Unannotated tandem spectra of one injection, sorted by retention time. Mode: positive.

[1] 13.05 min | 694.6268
109.0993 : 13%
123.1141 : 9%
137.1305 : 12%
172.1104 : 14%
175.1067 : 13%
181.1287 : 13%
184.0742 : 55%
184.1024 : 10%
203.1292 : 13%
215.1413 : 11%
234.1758 : 13%
264.2705 : 14%
274.0688 : 10%
292.2959 : 13%
310.2785 : 10%
311.2913 : 32%
325.2952 : 12%
326.2711 : 14%
347.1768 : 11%
349.3135 : 11%
382.2823 : 9%
392.3518 : 11%
445.7112 : 11%
515.5170 : 12%
557.1528 : 14%
577.5208 : 12%
603.6585 : 10%
646.5273 : 10%
649.6073 : 13%
653.5873 : 10%
691.4363 : 12%
691.5043 : 10%
691.7791 : 11%
692.3745 : 12%
692.5862 : 16%
694.6304 : 100%

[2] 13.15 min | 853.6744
86.0977 : 16%
95.0820 : 13%
109.0991 : 16%
117.0650 : 15%
128.1131 : 18%
135.0766 : 19%
164.0087 : 14%
184.0727 : 100%
193.0992 : 15%
265.7409 : 14%
281.3059 : 15%
283.0217 : 29%
327.2550 : 15%
337.2734 : 14%
403.3016 : 15%
482.5276 : 14%
513.3925 : 16%
575.5035 : 51%
575.6009 : 13%
576.5046 : 39%
577.5202 : 13%
640.6210 : 15%
670.5948 : 21%
670.6277 : 16%
766.5815 : 15%
782.5613 : 58%
783.5719 : 26%
794.6032 : 28%
795.4883 : 14%
795.5927 : 34%
796.6006 : 14%
796.7252 : 16%
849.7070 : 15%
850.6735 : 54%
851.6705 : 48%
853.6720 : 63%

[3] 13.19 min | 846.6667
97.0812 : 4%
105.9844 : 5%
146.9795 : 6%
162.9515 : 6%
184.0726 : 100%
185.0764 : 6%
494.5838 : 5%
522.5999 : 5%
659.5958 : 5%
661.6131 : 8%
662.6266 : 4%
667.6231 : 4%
781.6191 : 5%
782.5688 : 13%
783.5659 : 6%
786.6078 : 15%
788.6154 : 14%
789.6251 : 11%
790.6228 : 4%
844.6686 : 5%

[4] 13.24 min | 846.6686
146.0762 : 5%
146.1195 : 4%
162.9640 : 4%
184.0730 : 100%
184.1085 : 5%
185.0732 : 10%
186.0804 : 5%
224.0316 : 5%
321.2379 : 4%
482.5623 : 4%
522.5943 : 4%
645.6393 : 4%
649.6227 : 4%
659.6119 : 4%
661.6130 : 12%
666.6271 : 5%
723.4892 : 8%
760.5759 : 6%
782.5654 : 6%
783.5649 : 4%
784.9066 : 4%
786.6016 : 9%
787.5979 : 6%
788.6095 : 24%
789.6185 : 5%

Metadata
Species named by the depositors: Homo sapiens
Mass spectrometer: maXis
Material: fermented food
Food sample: FF5
Project: CF Sputum vs. Food
